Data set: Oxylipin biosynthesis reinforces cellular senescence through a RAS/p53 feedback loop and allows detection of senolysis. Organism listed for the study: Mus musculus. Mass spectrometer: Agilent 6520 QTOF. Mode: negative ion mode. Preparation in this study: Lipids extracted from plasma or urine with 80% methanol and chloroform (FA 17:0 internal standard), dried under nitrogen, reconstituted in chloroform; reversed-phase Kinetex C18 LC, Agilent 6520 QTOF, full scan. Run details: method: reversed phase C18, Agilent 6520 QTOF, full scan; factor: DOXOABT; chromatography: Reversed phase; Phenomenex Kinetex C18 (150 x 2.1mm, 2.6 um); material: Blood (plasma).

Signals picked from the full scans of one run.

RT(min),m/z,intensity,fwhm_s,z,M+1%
1.02,141.016,2.2e4,4,-,-
1.02,194.988,7.7e3,6,-,-
1.07,170.833,3.9e3,9,-,-
1.07,172.830,3.6e3,9,-,-
2.28,1034.991,3.1e4,24,-,-
2.53,256.238,3.4e3,11,-,-
2.68,1035.993,5.9e3,9,1,16
3.64,1034.991,3.1e4,9,-,-
3.86,1035.992,5.9e3,18,1,16
4.40,1035.993,6.2e3,6,-,-
4.48,120.026,4.5e3,15,-,-
4.50,121.029,6.2e4,15,1,8
4.52,92.027,2.2e4,20,-,-
4.54,93.034,3.9e3,19,-,-
5.61,217.003,7.2e3,8,-,-
5.71,1033.988,1.4e5,45,-,-
6.32,1035.992,6.0e3,9,-,-
6.77,217.003,7.3e3,8,-,-
7.18,1034.991,3.1e4,42,-,-
7.38,1035.992,5.9e3,11,-,-
8.04,1035.992,5.7e3,5,1,18
8.59,217.003,7.9e3,5,-,-
8.85,135.045,1.0e4,6,-,-
8.95,384.935,6.1e3,77,-,-
9.05,1035.994,5.6e3,12,-,-
9.10,151.039,3.7e3,6,-,-
9.13,248.960,3.4e4,696,-,-
9.15,138.020,7.9e3,6,-,-
9.20,520.910,9.4e3,121,-,-
9.30,115.077,4.4e3,7,-,-
9.33,204.970,5.4e3,440,-,-
9.45,150.001,5.1e3,7,-,-
9.80,169.087,3.5e3,12,-,-
10.36,1035.991,6.0e3,12,-,-
10.66,217.002,6.3e3,19,-,-
10.78,298.943,1.1e4,7,1,6
10.82,1035.994,6.1e3,9,-,-
11.07,242.175,4.6e3,5,-,-
11.52,541.226,4.6e3,9,-,-
11.67,329.176,2.0e4,9,1,22
